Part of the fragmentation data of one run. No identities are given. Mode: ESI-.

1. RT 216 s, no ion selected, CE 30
59.0137 14.75 / 78.9616 10.11 / 89.0240 100.00 / 108.8957 5.98 / 114.0231 16.48 / 115.0220 38.16 / 125.8769 6.94 / 135.0294 58.98 / 160.8462 8.26 / 162.8402 10.41 / 164.8334 6.07 / 187.0382 16.88 / 192.0468 14.75 / 193.0391 5.20 / 201.0239 6.07 / 216.9881 5.64 / 267.0707 42.50 / 268.0805 6.94

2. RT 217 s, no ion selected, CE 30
59.0156 15.41 / 78.9640 19.26 / 89.0243 100.00 / 108.9031 12.84 / 110.9045 8.99 / 114.0256 8.88 / 115.0206 52.64 / 116.9319 5.14 / 127.8659 10.27 / 135.0288 90.82 / 136.0285 11.57 / 160.8467 21.83 / 186.0389 5.50 / 187.0405 19.46 / 192.0509 17.98 / 217.0035 15.41 / 267.0681 64.60 / 268.0835 6.42

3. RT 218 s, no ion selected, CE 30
59.0140 23.46 / 70.9437 6.17 / 78.9562 6.17 / 89.0266 24.69 / 92.9304 10.73 / 94.9286 7.41 / 96.9699 4.94 / 108.9027 12.35 / 115.0207 13.57 / 118.9236 9.88 / 119.9377 4.94 / 127.8682 6.17 / 135.0284 100.00 / 136.0293 4.94 / 160.8380 7.41 / 192.0535 9.88 / 267.0703 66.60 / 268.0738 13.57

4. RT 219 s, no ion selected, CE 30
59.0182 17.36 / 78.9583 13.68 / 89.0263 27.03 / 92.9273 4.32 / 96.9682 5.40 / 108.0129 4.32 / 108.9061 10.81 / 110.9001 12.98 / 115.0146 8.65 / 116.9228 4.32 / 118.9159 4.32 / 134.9397 4.32 / 135.0297 100.00 / 141.0188 7.57 / 156.9991 9.36 / 192.0450 9.48 / 216.9912 12.03 / 267.0701 70.26

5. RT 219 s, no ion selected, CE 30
59.0153 21.75 / 70.9503 6.21 / 78.9610 7.59 / 89.0239 5.02 / 92.9309 5.18 / 96.9713 4.14 / 108.9007 8.28 / 118.9295 5.18 / 132.9438 4.14 / 135.0289 100.00 / 136.0283 7.82 / 141.0107 12.43 / 156.9859 9.32 / 160.8532 5.18 / 162.8414 7.25 / 217.0070 5.67 / 267.0707 72.51 / 268.0741 7.57

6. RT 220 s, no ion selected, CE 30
59.0146 15.05 / 78.9587 6.45 / 89.0292 4.57 / 92.9357 7.88 / 96.9706 8.60 / 108.9049 9.68 / 116.9258 5.38 / 135.0326 100.00 / 136.0390 9.68 / 156.9902 5.38 / 160.8474 5.38 / 162.8383 6.45 / 192.0497 8.60 / 217.0063 10.75 / 267.0738 74.17 / 268.0812 9.68 / 269.0717 4.30 / 341.0055 5.38

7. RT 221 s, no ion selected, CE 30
59.0146 26.42 / 73.0234 5.03 / 78.9545 5.03 / 89.0291 5.03 / 92.9249 11.32 / 94.9247 7.54 / 108.8941 13.32 / 110.8962 10.06 / 115.0275 5.03 / 135.0289 100.00 / 136.0365 7.54 / 141.0149 11.32 / 156.9881 11.32 / 160.8431 7.54 / 202.9771 6.29 / 216.9946 7.54 / 267.0731 99.37 / 268.0752 15.09

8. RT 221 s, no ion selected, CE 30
59.0148 21.62 / 70.9451 5.40 / 78.9625 5.40 / 89.0254 10.81 / 92.0207 6.76 / 92.9295 10.81 / 108.0248 5.40 / 108.9007 10.81 / 110.9009 10.81 / 116.9247 5.40 / 135.0308 100.00 / 136.0310 5.40 / 137.3875 5.40 / 141.0187 5.40 / 156.9925 5.40 / 216.9952 6.76 / 267.0699 100.00 / 268.0780 12.16

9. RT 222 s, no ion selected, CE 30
59.0140 12.28 / 70.9530 2.63 / 72.9360 2.63 / 75.0086 4.39 / 78.9614 5.55 / 89.0274 10.52 / 92.9289 4.39 / 96.9653 3.51 / 108.8997 7.89 / 135.0300 100.00 / 136.0332 4.39 / 141.0145 4.39 / 156.9797 6.14 / 160.8473 3.51 / 179.0534 3.51 / 216.9958 7.89 / 267.0716 63.13 / 268.0818 10.89

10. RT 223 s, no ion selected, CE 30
59.0153 11.19 / 70.9484 5.74 / 75.0103 5.74 / 78.9576 8.20 / 89.0279 4.10 / 92.9266 4.10 / 96.9672 5.21 / 108.9078 4.10 / 110.9000 4.10 / 135.0282 100.00 / 136.0310 8.20 / 160.8382 5.74 / 164.8514 4.10 / 179.0511 4.10 / 267.0685 50.05 / 268.0791 9.84 / 325.0279 4.10 / 340.9984 4.10

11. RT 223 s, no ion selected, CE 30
59.0126 15.17 / 72.9462 4.74 / 75.0056 5.92 / 78.9616 7.57 / 89.0244 5.69 / 92.9250 6.35 / 94.9252 6.63 / 96.9701 7.59 / 110.8961 9.48 / 135.0280 100.00 / 136.0336 14.22 / 141.0158 4.74 / 144.0451 4.74 / 156.9877 4.74 / 216.9931 6.63 / 267.0718 58.79 / 268.0717 5.40 / 341.0100 4.74

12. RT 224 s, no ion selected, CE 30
59.0172 22.78 / 75.0104 5.64 / 92.9257 6.93 / 108.8996 10.19 / 110.8984 7.92 / 116.9702 6.93 / 127.0019 3.96 / 135.0310 100.00 / 136.0312 12.87 / 136.9248 3.96 / 141.0094 6.93 / 144.0479 5.94 / 156.9798 4.95 / 162.8403 6.93 / 217.0154 10.63 / 267.0702 57.37 / 268.0768 12.87 / 303.0515 9.90

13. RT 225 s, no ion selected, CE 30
59.0106 19.57 / 70.9520 3.09 / 78.9550 6.18 / 92.9266 5.15 / 96.9679 5.15 / 108.9035 11.33 / 116.9356 5.15 / 128.0522 5.15 / 134.9116 4.92 / 135.0292 100.00 / 136.0269 6.18 / 144.0469 8.24 / 156.9915 4.12 / 160.8447 5.15 / 216.9963 6.18 / 267.0674 70.07 / 268.0712 6.59 / 316.7245 4.12

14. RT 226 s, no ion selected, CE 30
59.0152 22.62 / 70.9478 6.06 / 75.0124 3.03 / 78.9640 7.07 / 92.9285 8.07 / 96.9642 4.04 / 108.9003 11.11 / 118.9193 4.04 / 135.0303 100.00 / 136.0317 11.11 / 141.0174 5.05 / 144.0297 5.05 / 156.9839 4.04 / 173.0087 7.40 / 217.0025 8.01 / 267.0706 74.66 / 268.0725 8.07 / 327.0179 4.04

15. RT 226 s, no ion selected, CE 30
59.0167 16.21 / 72.9468 3.74 / 78.9565 11.21 / 89.0272 3.74 / 92.9306 9.27 / 94.9209 4.98 / 96.9697 5.93 / 108.9000 6.23 / 110.9003 11.21 / 135.0295 100.00 / 136.0298 9.07 / 141.0120 9.17 / 162.8419 6.23 / 190.0497 6.23 / 217.0062 8.72 / 267.0704 71.04 / 268.0830 12.46 / 303.0395 4.98

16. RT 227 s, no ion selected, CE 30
59.0174 26.66 / 70.9473 8.95 / 78.9592 8.32 / 92.9282 18.96 / 94.9244 6.91 / 96.9655 6.67 / 108.0178 6.67 / 108.9064 18.33 / 110.8998 8.33 / 112.8925 6.67 / 116.9750 10.00 / 135.0281 100.00 / 136.0354 12.59 / 141.0136 12.52 / 144.0457 20.00 / 156.9875 8.33 / 267.0690 75.00 / 268.0724 11.66

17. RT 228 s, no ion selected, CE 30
59.0174 18.35 / 70.9460 9.17 / 78.9575 12.84 / 89.0287 7.34 / 92.9336 7.34 / 108.9050 22.01 / 110.9027 16.50 / 135.0290 100.00 / 136.0332 9.17 / 141.0187 18.35 / 144.0398 7.50 / 156.9890 22.01 / 160.8396 11.00 / 162.8234 7.73 / 192.0493 18.35 / 217.0051 18.35 / 236.0851 7.34 / 267.0691 64.21

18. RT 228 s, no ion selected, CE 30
59.0145 49.49 / 78.9607 10.25 / 92.9177 12.82 / 96.9704 12.82 / 100.9303 10.25 / 108.9044 23.07 / 110.8993 20.51 / 116.9263 12.82 / 118.9258 15.38 / 132.9583 10.25 / 135.0309 100.00 / 141.0161 10.25 / 144.0457 12.38 / 147.0256 12.82 / 192.0577 41.02 / 216.9983 11.07 / 236.0643 17.00 / 267.0660 38.75

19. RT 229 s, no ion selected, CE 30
59.0152 86.72 / 72.9421 15.21 / 78.9551 21.50 / 92.9217 16.71 / 94.9272 19.01 / 96.9695 26.61 / 108.8996 53.22 / 110.8998 19.01 / 116.9228 15.21 / 116.9738 19.01 / 135.0291 64.65 / 141.0109 19.01 / 147.0324 19.01 / 192.0533 100.00 / 200.0925 18.75 / 216.9986 26.61 / 236.0803 22.81 / 267.0715 38.01

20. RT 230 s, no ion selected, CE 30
59.0136 24.13 / 70.9450 20.69 / 78.9575 31.03 / 92.9375 19.48 / 94.9259 13.79 / 96.9739 22.38 / 99.9201 13.79 / 108.8972 20.69 / 110.8998 13.79 / 122.0364 19.02 / 135.0288 55.18 / 147.0287 31.03 / 156.9849 24.13 / 170.8277 20.69 / 192.0483 100.00 / 216.9989 31.03 / 236.0644 17.24 / 267.0672 34.47

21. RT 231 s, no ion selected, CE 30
59.0143 80.22 / 72.9494 18.18 / 78.9603 22.73 / 92.9336 27.27 / 94.9196 27.27 / 96.9735 27.27 / 108.9042 49.98 / 110.8830 19.57 / 116.9305 18.18 / 116.9720 31.81 / 135.0237 22.73 / 141.0139 31.81 / 147.0304 22.73 / 162.8381 27.27 / 173.0045 26.42 / 192.0518 100.00 / 217.0047 40.92 / 236.0742 36.35

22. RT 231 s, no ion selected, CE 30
59.0165 100.00 / 78.9562 29.10 / 92.9241 25.27 / 94.9235 20.79 / 96.9725 20.79 / 108.9011 29.10 / 110.9045 24.95 / 116.9235 29.10 / 116.9707 16.64 / 118.9184 16.64 / 135.0396 20.79 / 141.0175 49.90 / 147.0455 20.79 / 156.9791 37.43 / 160.8417 24.95 / 192.0515 62.35 / 217.0015 37.18 / 236.0709 24.13

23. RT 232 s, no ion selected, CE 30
59.0148 85.69 / 72.9407 23.80 / 78.9598 38.09 / 92.9250 19.04 / 94.9274 14.28 / 96.9699 47.61 / 108.8987 61.91 / 110.8975 33.33 / 116.9242 29.27 / 118.9377 19.04 / 132.9450 19.04 / 141.0210 38.09 / 147.0224 33.33 / 160.8383 27.42 / 173.0162 19.04 / 192.0474 100.00 / 217.0107 28.56 / 236.0848 23.80

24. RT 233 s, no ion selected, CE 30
59.0151 100.00 / 70.9425 23.07 / 78.9598 23.03 / 92.9261 38.45 / 94.9233 15.38 / 96.9665 26.93 / 100.9379 15.38 / 108.9015 50.00 / 110.8977 30.76 / 116.9232 20.91 / 116.9678 32.76 / 132.9528 15.38 / 141.0128 19.23 / 147.0262 15.38 / 156.9905 40.06 / 192.0523 96.14 / 217.0099 19.23 / 236.0871 31.42

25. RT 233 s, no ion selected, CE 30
59.0140 78.27 / 70.9412 13.05 / 72.9427 21.74 / 78.9585 39.14 / 92.9282 30.44 / 94.9257 34.79 / 96.9717 65.23 / 108.9037 39.14 / 116.9313 47.83 / 141.0177 26.10 / 147.0225 30.44 / 150.0363 21.74 / 162.8398 17.40 / 192.0474 100.00 / 193.0621 17.40 / 217.0097 30.44 / 236.0823 30.44 / 282.0688 17.40

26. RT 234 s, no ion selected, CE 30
59.0150 79.30 / 70.9462 22.22 / 72.9399 18.52 / 78.9581 77.78 / 96.9700 23.88 / 99.9281 16.30 / 108.8998 51.86 / 110.8966 25.93 / 116.9272 22.22 / 118.9184 14.82 / 118.9676 14.82 / 141.0134 25.93 / 147.0346 29.64 / 150.0353 14.82 / 156.9704 14.82 / 192.0499 100.00 / 217.0015 22.69 / 236.0875 25.93

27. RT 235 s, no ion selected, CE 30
59.0141 65.23 / 70.9478 26.10 / 78.9593 65.23 / 92.9318 43.48 / 94.9315 21.74 / 96.9701 32.37 / 108.9003 34.79 / 110.9030 26.10 / 112.8939 21.74 / 116.9716 26.10 / 141.0203 30.44 / 150.0428 56.54 / 156.9880 52.20 / 162.0406 21.74 / 168.8417 19.64 / 192.0528 100.00 / 217.0074 39.14 / 236.0820 34.79

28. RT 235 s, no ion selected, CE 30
59.0144 100.00 / 72.9420 23.80 / 78.9585 42.85 / 92.9290 14.28 / 94.9212 38.09 / 96.9674 19.04 / 108.9037 42.85 / 110.8971 33.33 / 116.9213 23.80 / 141.0141 28.56 / 147.0418 19.04 / 150.0348 52.39 / 162.8399 19.04 / 192.0535 66.65 / 217.0045 47.61 / 236.0779 23.80 / 258.7721 19.04 / 282.0741 19.04

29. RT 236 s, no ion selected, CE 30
59.0135 100.00 / 72.9458 27.59 / 78.9618 44.82 / 92.9257 33.64 / 94.9276 13.79 / 96.9660 18.79 / 110.8989 40.75 / 112.8962 13.31 / 127.0170 13.79 / 141.0210 21.55 / 150.0311 17.24 / 156.9800 24.13 / 162.8425 17.24 / 172.8472 13.79 / 173.0140 13.79 / 192.0526 48.27 / 236.0754 26.32 / 282.0822 24.13

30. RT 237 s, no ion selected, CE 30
59.0153 100.00 / 70.9481 35.01 / 78.9600 31.67 / 92.9234 50.00 / 96.9661 25.00 / 108.9035 45.00 / 110.9068 25.00 / 112.8949 20.00 / 116.9684 20.00 / 118.9222 30.00 / 141.0247 25.00 / 150.0429 25.00 / 156.9952 30.00 / 172.8349 20.00 / 192.0505 52.83 / 200.0965 25.00 / 217.0042 34.69 / 236.0818 30.00

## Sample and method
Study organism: Drosophila melanogaster
Mass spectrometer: Waters Xevo QTofMS
Run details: organism: Drosophila melanogaster; age: 7 days; sex: male; genotype: lipt2-/; straine: w1118
Project: Metabolomic analysis of lipt2 mutants in drosophila melanogaster
Accession: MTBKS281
